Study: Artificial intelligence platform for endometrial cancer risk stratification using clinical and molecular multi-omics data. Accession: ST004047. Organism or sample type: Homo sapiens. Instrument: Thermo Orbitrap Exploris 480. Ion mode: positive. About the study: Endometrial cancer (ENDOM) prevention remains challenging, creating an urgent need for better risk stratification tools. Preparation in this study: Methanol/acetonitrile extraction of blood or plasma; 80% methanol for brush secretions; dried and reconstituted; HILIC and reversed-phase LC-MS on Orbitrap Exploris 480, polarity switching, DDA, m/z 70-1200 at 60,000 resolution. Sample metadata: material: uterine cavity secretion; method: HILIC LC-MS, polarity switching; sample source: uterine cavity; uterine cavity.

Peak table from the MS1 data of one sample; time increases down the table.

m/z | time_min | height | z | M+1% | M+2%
624.507 | 3.43 | 5.7e5 | - | - | -
928.590 | 3.43 | 5.2e5 | - | - | -
448.821 | 3.43 | 5.2e5 | - | - | -
878.604 | 3.44 | 2.7e6 | 1 | 50 | -
477.176 | 3.44 | 1.7e6 | 1 | 28 | -
727.572 | 3.44 | 1.5e6 | 1 | 51 | -
232.062 | 3.44 | 1.4e6 | - | - | -
182.048 | 3.44 | 1.2e6 | - | - | -
1048.647 | 3.44 | 1.0e6 | 1 | 42 | -
908.653 | 3.44 | 4.6e5 | - | - | -
715.575 | 3.44 | 4.2e5 | - | - | -
180.088 | 3.45 | 1.8e6 | - | - | -
126.066 | 3.45 | 1.8e6 | - | - | -
141.999 | 3.45 | 1.2e6 | - | - | -
248.036 | 3.45 | 1.0e6 | - | - | -
152.038 | 3.45 | 8.3e5 | - | - | -
123.989 | 3.45 | 7.7e5 | - | - | -
558.386 | 3.45 | 6.2e5 | - | - | -
535.818 | 3.45 | 6.0e5 | - | - | -
172.097 | 3.45 | 5.7e5 | - | - | -
85.076 | 3.45 | 5.4e5 | - | - | -
709.450 | 3.45 | 4.7e5 | - | - | -
562.423 | 3.45 | 4.6e5 | - | - | -
323.138 | 3.45 | 4.5e5 | - | - | -
882.516 | 3.45 | 4.4e5 | - | - | -
99.092 | 3.45 | 4.3e5 | - | - | -
521.792 | 3.45 | 4.1e5 | - | - | -
169.134 | 3.46 | 1.4e6 | - | - | -
448.319 | 3.46 | 1.3e6 | - | - | -
356.279 | 3.46 | 1.3e6 | 1 | 24 | -
77.952 | 3.46 | 1.2e6 | - | - | -
84.045 | 3.46 | 9.0e5 | - | - | -
78.175 | 3.46 | 8.8e5 | - | - | -
527.339 | 3.46 | 8.5e5 | - | - | -
411.234 | 3.46 | 6.0e5 | - | - | -
455.260 | 3.46 | 5.6e5 | - | - | -
566.427 | 3.46 | 5.5e5 | - | - | -
436.354 | 3.46 | 5.2e5 | - | - | -
350.086 | 3.46 | 4.0e5 | - | - | -
230.073 | 3.46 | 3.9e5 | - | - | -
